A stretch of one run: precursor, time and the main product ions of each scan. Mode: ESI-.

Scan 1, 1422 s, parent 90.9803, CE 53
52.7565 [999]
56.0924 [947]
57.3946 [884]
57.9161 [851]

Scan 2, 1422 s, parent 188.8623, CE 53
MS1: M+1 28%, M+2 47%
61.9883 [999]
82.0431 [131]
124.8930 [227]
142.8697 [246]
160.8807 [240]

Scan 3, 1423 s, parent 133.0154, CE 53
55.0184 [194]
68.9959 [999]
91.9920 [577]
129.1104 [316]

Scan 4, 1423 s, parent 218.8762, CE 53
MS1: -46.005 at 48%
61.9884 [999]
68.9959 [110]
81.0654 [101]
91.9922 [117]
102.9374 [110]
128.1498 [91]
154.9483 [185]
172.8835 [137]

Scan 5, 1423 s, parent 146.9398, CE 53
61.9883 [999]

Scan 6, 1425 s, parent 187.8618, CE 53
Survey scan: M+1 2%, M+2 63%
61.9884 [999]
141.8695 [579]
159.8801 [385]
187.8621 [53]

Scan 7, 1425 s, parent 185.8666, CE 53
50.9208 [118]
55.9085 [152]
57.9756 [201]
61.9884 [999]
68.0753 [145]
91.9933 [163]
136.8949 [154]
139.8743 [757]
142.9594 [161]
143.0667 [148]
147.8593 [168]
147.9565 [140]
157.8849 [320]
166.8637 [143]

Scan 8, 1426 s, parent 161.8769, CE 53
91.9903 [327]
93.9380 [248]
103.9884 [215]
143.8666 [999]
161.8770 [597]

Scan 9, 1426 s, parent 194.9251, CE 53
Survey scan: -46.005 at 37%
76.5744 [795]
85.4186 [891]
91.9924 [999]
119.5238 [887]
135.6208 [950]

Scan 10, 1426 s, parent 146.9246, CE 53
61.9883 [999]

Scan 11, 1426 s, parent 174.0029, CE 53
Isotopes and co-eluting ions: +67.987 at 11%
61.9883 [999]
91.9881 [92]
91.9930 [137]
100.0755 [91]
112.1311 [93]

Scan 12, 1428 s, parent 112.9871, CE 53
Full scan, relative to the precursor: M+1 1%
68.9958 [999]
112.9871 [44]

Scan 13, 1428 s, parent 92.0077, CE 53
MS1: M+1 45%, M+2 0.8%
51.0655 [888]
54.5274 [855]
56.3790 [817]
62.2002 [892]
70.8121 [955]
73.5360 [880]
80.7933 [999]

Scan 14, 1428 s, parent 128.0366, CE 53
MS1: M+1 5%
56.1097 [55]
79.2751 [60]
87.3753 [60]
128.0368 [999]

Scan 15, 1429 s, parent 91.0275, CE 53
53.5630 [825]
56.0585 [721]
60.1043 [844]
78.5531 [760]
86.4014 [999]

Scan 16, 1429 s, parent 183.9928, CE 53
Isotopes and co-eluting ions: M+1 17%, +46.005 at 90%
57.9758 [371]
68.9958 [999]
69.9991 [755]
79.9981 [103]
91.9927 [195]
113.9905 [252]
114.9294 [98]
145.1085 [118]

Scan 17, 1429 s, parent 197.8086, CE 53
61.9884 [999]
91.9894 [90]
150.1035 [76]

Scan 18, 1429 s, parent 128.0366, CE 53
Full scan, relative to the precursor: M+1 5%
53.9024 [149]
66.8019 [207]
72.2787 [155]
72.6121 [166]
84.9439 [999]
91.9933 [193]
120.7986 [182]

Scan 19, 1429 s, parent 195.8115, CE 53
61.9886 [999]
63.0634 [474]
87.0891 [529]
95.0231 [515]
179.8302 [597]

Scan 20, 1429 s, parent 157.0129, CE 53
51.7656 [239]
59.8357 [279]
89.0251 [999]
91.9903 [541]
96.4854 [329]
100.6439 [318]

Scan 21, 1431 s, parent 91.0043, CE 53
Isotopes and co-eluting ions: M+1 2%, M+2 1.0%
51.6883 [999]
59.4183 [884]

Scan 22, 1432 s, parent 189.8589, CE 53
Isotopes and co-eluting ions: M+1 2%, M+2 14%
61.9883 [999]
91.9929 [35]
143.8666 [629]
161.8772 [430]
189.8594 [52]

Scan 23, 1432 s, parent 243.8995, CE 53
61.9883 [999]
89.9265 [35]
243.8995 [47]

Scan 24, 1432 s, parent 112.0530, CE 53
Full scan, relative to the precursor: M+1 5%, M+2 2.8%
61.0808 [69]
78.9856 [77]
99.0128 [82]
112.0532 [999]

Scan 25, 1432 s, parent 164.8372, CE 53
53.0270 [119]
78.9594 [220]
112.1377 [118]
164.8377 [999]

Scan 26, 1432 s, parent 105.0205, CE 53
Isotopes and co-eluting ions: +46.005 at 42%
58.2458 [62]
59.0138 [999]
70.5879 [66]
79.4700 [61]
85.0068 [65]

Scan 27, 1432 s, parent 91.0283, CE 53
62.9319 [885]
66.9009 [999]
74.0693 [938]

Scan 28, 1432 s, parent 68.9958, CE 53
69.0098 [999]

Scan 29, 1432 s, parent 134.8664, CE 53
65.0147 [592]
66.0099 [144]
89.0250 [207]
91.9896 [168]
92.0263 [999]
133.0164 [111]
134.8669 [944]

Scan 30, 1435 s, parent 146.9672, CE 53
61.9884 [999]

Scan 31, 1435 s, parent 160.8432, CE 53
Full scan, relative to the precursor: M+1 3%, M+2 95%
73.5251 [42]
78.3633 [41]
91.9913 [75]
136.0619 [50]
149.3200 [48]
160.8434 [999]

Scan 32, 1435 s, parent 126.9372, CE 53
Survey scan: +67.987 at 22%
70.1847 [66]
82.9466 [999]
97.2667 [82]
103.7700 [89]

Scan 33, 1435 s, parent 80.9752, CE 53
60.0686 [914]
61.3444 [974]
69.7184 [907]
71.1493 [999]
75.4894 [961]

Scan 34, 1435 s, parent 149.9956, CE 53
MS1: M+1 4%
55.5518 [359]
57.1579 [439]
59.6488 [377]
59.8635 [385]
60.2476 [412]
72.5117 [444]
87.9906 [526]
89.8397 [419]
91.9915 [999]
106.5401 [452]
143.9083 [471]

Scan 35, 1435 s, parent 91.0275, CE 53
54.9631 [668]
55.9954 [739]
60.9702 [891]
70.9504 [999]
79.0223 [793]
80.0504 [776]
83.8794 [982]
84.8768 [976]

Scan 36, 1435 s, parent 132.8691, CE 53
63.1938 [110]
65.8610 [116]
68.9958 [767]
91.9907 [216]
96.2075 [144]
132.8694 [999]

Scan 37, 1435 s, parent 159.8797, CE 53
54.0834 [175]
61.9884 [984]
83.9708 [186]
91.9933 [197]
125.0602 [196]
141.8693 [757]
159.8802 [999]

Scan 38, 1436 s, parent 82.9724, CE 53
64.0080 [894]
64.0428 [856]
67.0790 [812]
69.0788 [999]

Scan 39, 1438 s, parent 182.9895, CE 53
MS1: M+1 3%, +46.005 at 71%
68.9959 [999]
112.9871 [248]

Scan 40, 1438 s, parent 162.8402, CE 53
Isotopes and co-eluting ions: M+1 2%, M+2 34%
61.9884 [108]
65.9351 [45]
91.9883 [63]
91.9932 [48]
162.8404 [999]

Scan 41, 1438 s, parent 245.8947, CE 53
61.9883 [999]

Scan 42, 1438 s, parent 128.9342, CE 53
54.6654 [108]
74.8385 [162]
81.2728 [145]
84.9436 [999]
86.4889 [156]
91.9914 [337]

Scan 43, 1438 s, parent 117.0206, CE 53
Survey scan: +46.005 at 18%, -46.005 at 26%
53.9451 [128]
73.0297 [999]
91.9913 [211]
99.9271 [157]
117.0210 [310]

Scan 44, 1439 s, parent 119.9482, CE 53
51.1423 [61]
61.2419 [57]
61.9884 [999]
64.8947 [57]
80.1873 [65]
91.9912 [78]

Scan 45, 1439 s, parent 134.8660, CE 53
65.0145 [416]
66.0100 [233]
69.0767 [90]
89.0251 [302]
91.9923 [100]
92.0263 [999]
134.8668 [888]

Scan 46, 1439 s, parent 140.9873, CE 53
78.7359 [897]
84.0114 [748]
86.5198 [788]
90.1688 [999]
101.6173 [865]
103.1909 [916]

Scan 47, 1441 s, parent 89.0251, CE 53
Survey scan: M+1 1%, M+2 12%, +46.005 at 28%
71.0141 [30]
74.0881 [19]
79.9520 [18]
87.0094 [30]
89.0251 [999]

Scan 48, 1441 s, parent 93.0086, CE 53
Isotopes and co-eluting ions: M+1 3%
53.1263 [891]
55.3590 [884]
67.3900 [999]

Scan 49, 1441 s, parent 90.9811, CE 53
53.1703 [999]
70.8245 [898]
85.9276 [950]

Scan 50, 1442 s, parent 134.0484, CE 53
56.8837 [144]
72.1790 [140]
91.9913 [289]
92.5643 [144]
95.7844 [142]
107.0376 [394]
134.0484 [999]

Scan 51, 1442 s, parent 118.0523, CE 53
70.2808 [687]
72.3060 [650]
86.5199 [690]
91.9919 [999]
94.8880 [707]
111.5920 [832]

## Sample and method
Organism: Mus musculus
Acquired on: Thermo Q Exactive Orbitrap
Preparation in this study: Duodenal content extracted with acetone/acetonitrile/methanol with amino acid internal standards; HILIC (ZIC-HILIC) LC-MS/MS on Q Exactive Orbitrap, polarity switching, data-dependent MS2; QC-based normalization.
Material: duodenum intestinal content
Treatment: intracerebroventricular leptin
Dose: 3 µg per mouse
Time: 4 h after injection
This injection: treatment group: Leptin
Title: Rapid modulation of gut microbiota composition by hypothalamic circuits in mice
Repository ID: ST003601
